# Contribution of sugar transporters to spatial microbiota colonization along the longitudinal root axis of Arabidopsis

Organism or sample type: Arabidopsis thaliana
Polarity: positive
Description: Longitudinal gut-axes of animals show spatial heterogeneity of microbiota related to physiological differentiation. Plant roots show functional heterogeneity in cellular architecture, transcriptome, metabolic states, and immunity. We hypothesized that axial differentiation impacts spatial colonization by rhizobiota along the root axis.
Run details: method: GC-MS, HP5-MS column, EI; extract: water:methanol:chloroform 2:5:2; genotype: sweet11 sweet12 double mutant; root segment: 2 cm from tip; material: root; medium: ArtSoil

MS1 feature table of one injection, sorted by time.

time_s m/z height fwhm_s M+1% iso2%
885 316.1 5.5e3 2 - -
885 198.1 5.2e3 2 - -
885 286.1 5.2e3 2 30 -
885 196.0 4.9e3 2 - -
885 97.0 4.6e3 3 - -
885 241.1 4.5e3 3 - -
885 236.1 4.4e3 2 - -
885 254.1 4.2e3 2 - -
885 350.1 4.2e3 2 - -
885 422.2 4.0e3 2 38 21
885 152.0 4.0e3 3 - -
885 480.3 3.9e3 2 50 29
885 111.0 3.8e3 3 - -
885 140.0 3.7e3 2 - -
885 185.0 3.6e3 2 - -
885 272.1 3.6e3 2 - -
885 107.0 3.4e3 3 - -
885 347.1 3.3e3 3 - -
885 184.0 3.2e3 3 - -
885 68.0 3.1e3 3 - -
885 450.2 2.9e3 2 28 16
885 381.1 2.9e3 2 36 19
885 249.0 2.8e3 3 - -
885 80.0 2.7e3 4 - -
885 289.1 2.7e3 2 - -
885 110.0 2.6e3 3 - -
885 421.1 2.6e3 2 - -
885 351.2 2.6e3 2 - -
885 363.1 2.5e3 2 - -
885 139.0 2.4e3 2 - -
885 153.0 2.4e3 2 - -
885 255.0 2.3e3 2 - -
885 181.0 2.3e3 2 - -
885 409.2 2.2e3 2 - -
885 138.0 2.2e3 2 - -
885 227.0 2.2e3 2 - -
885 524.3 2.0e3 2 - -
885 199.0 2.0e3 3 - -
885 270.1 1.4e4 2 - -
885 333.1 1.4e4 2 - -
885 358.2 1.2e4 2 - -
885 304.1 1.0e4 2 - -
885 240.1 9.1e3 2 - -
885 290.1 8.3e3 2 - -
885 261.1 7.5e3 2 - -
885 141.0 6.4e3 3 - -
885 70.0 5.7e3 3 - -
885 360.1 4.8e3 2 28 28
885 433.2 4.7e3 3 - -
885 112.0 4.0e3 3 - -
885 420.2 3.7e3 2 - -
885 523.3 3.5e3 2 - -
885 180.0 3.5e3 2 - -
885 379.2 3.4e3 2 40 -
885 288.1 3.4e3 2 - -
885 315.1 3.2e3 2 - -
885 407.1 1.9e3 3 - -
886 328.1 4.1e3 2 - -
888 272.1 2.6e3 3 - -
888 128.1 1.8e4 2 - -
888 228.1 9.9e3 2 - -
888 200.1 9.7e3 2 - -
888 434.2 6.6e3 2 - -
888 146.1 5.9e3 2 - -
888 435.2 3.7e3 3 - -
888 112.0 2.9e3 2 - -
888 329.1 5.5e3 2 - -
888 140.0 4.0e3 2 - -
888 330.1 3.3e3 2 - -
888 419.2 2.4e3 2 - -
889 188.1 1.3e4 2 - -
889 518.3 8.5e3 2 50 29
889 428.2 5.7e3 2 43 23
889 273.1 5.7e3 2 - -
889 403.2 4.3e3 2 40 -
889 255.1 2.3e3 3 - -
889 154.1 1.8e4 2 - -
889 254.1 6.0e3 2 - -
889 185.0 3.1e3 2 - -
889 271.0 3.0e3 2 - -
889 289.1 2.6e3 2 - -
889 303.1 1.3e4 2 23 -
889 406.2 5.2e3 2 39 19
889 258.1 2.7e3 3 - -
890 334.0 2.2e3 3 - -
892 389.1 2.2e3 2 - -
893 299.2 8.2e3 2 - -
893 132.0 5.3e3 4 - -
894 210.1 4.0e3 2 23 -
894 324.1 3.2e3 2 30 12
894 294.1 2.8e3 2 - -
894 203.1 8.0e3 2 - -
894 145.0 6.0e3 3 - -
894 263.0 2.0e3 2 - -
894 276.1 1.9e3 2 - -
894 249.0 1.9e3 2 - -
894 201.1 1.8e4 2 - -
894 130.1 1.6e4 2 - -
894 100.0 1.3e4 3 - -
894 190.1 1.3e4 2 - -
894 101.0 1.0e4 2 - -
894 234.1 9.8e3 2 - -
894 278.1 9.7e3 2 - -
894 186.1 8.7e3 2 - -
894 175.0 7.1e3 2 - -
894 102.1 6.4e3 2 - -
894 173.1 6.1e3 2 - -
894 83.0 5.8e3 2 - -
894 245.1 5.7e3 2 - -
894 116.0 5.2e3 2 - -
894 279.1 4.9e3 2 - -
894 247.1 4.9e3 2 - -
894 232.1 4.6e3 2 - -
894 188.1 4.1e3 2 - -
894 332.1 4.0e3 2 - -
894 304.1 3.7e3 2 - -
894 344.1 3.5e3 2 - -
894 270.1 3.4e3 2 - -
894 97.0 3.4e3 4 - -
894 187.0 3.0e3 2 - -
894 114.0 3.0e3 2 - -
894 96.0 2.8e3 3 - -
894 142.0 2.8e3 3 - -
894 99.0 2.5e3 3 - -
894 182.0 2.5e3 2 - -
894 228.1 2.4e3 2 - -
894 265.1 2.4e3 3 - -
894 196.0 2.4e3 2 - -
894 151.0 2.3e3 3 - -
894 333.1 2.3e3 3 - -
894 200.0 2.1e3 2 - -
894 141.0 2.1e3 2 - -
894 260.0 2.1e3 2 - -
894 240.0 1.9e3 2 - -
895 231.1 1.3e4 2 - -
895 163.0 1.3e4 2 20 13
895 177.1 1.2e4 2 21 -
895 221.1 1.1e4 2 - -
895 143.0 1.0e4 2 19 -
895 214.1 9.7e3 2 - -
895 306.1 9.0e3 2 - -
895 268.1 9.0e3 2 - -
895 376.2 8.8e3 2 37 19
895 274.1 8.0e3 2 - -
895 172.0 7.2e3 2 - -
895 300.1 7.0e3 2 31 -
895 337.1 6.7e3 2 33 22
895 243.1 6.5e3 3 - -
895 246.1 5.9e3 2 - -
895 244.1 5.7e3 2 - -
895 242.1 5.6e3 2 - -
895 169.0 5.3e3 2 - -
895 273.1 5.1e3 2 - -
895 365.2 4.7e3 2 - -
895 269.1 4.4e3 2 - -
895 302.1 4.3e3 2 - -
895 115.0 4.3e3 3 - -
895 215.1 4.3e3 2 - -
895 262.1 3.9e3 2 - -
895 374.1 3.8e3 2 30 -
895 331.1 3.5e3 2 - -
895 342.1 3.5e3 2 - -
895 259.1 3.1e3 2 - -
895 113.0 2.9e3 3 - -
895 364.1 2.6e3 2 - -
895 88.0 2.3e3 2 - -
895 366.1 2.1e3 1 40 -
895 209.0 2.1e3 3 - -
895 317.1 2.0e3 2 - -
895 170.0 2.0e3 2 - -
895 223.0 1.9e3 2 - -
895 343.1 1.9e3 2 - -
895 261.0 1.9e3 2 - -
895 216.1 4.6e3 2 - -
895 128.1 3.4e3 3 - -
895 222.0 3.4e3 2 - -
895 347.1 3.4e3 2 - -
895 275.1 3.4e3 3 - -
895 464.2 2.4e3 2 47 -
895 303.1 2.2e3 2 - -
895 358.1 2.1e3 2 - -
895 202.1 6.4e3 3 - -
895 328.1 2.9e3 3 37 -
897 180.0 2.1e3 2 - -
897 280.1 1.5e4 2 31 13
897 179.1 7.6e3 2 - -
897 354.2 4.4e3 2 - -
897 382.2 2.9e3 2 36 -
897 355.1 2.2e3 2 - -
898 245.0 2.5e3 3 - -
898 262.1 2.8e3 2 - -
898 299.2 3.3e3 2 - -
901 205.1 6.0e3 3 - -
901 244.1 5.4e3 2 - -
901 319.1 4.2e3 2 30 19
904 188.0 4.0e3 3 - -
905 319.1 2.4e3 2 - -
905 160.0 2.9e3 2 - -
905 333.1 7.8e3 3 - -
905 259.0 1.9e3 2 - -
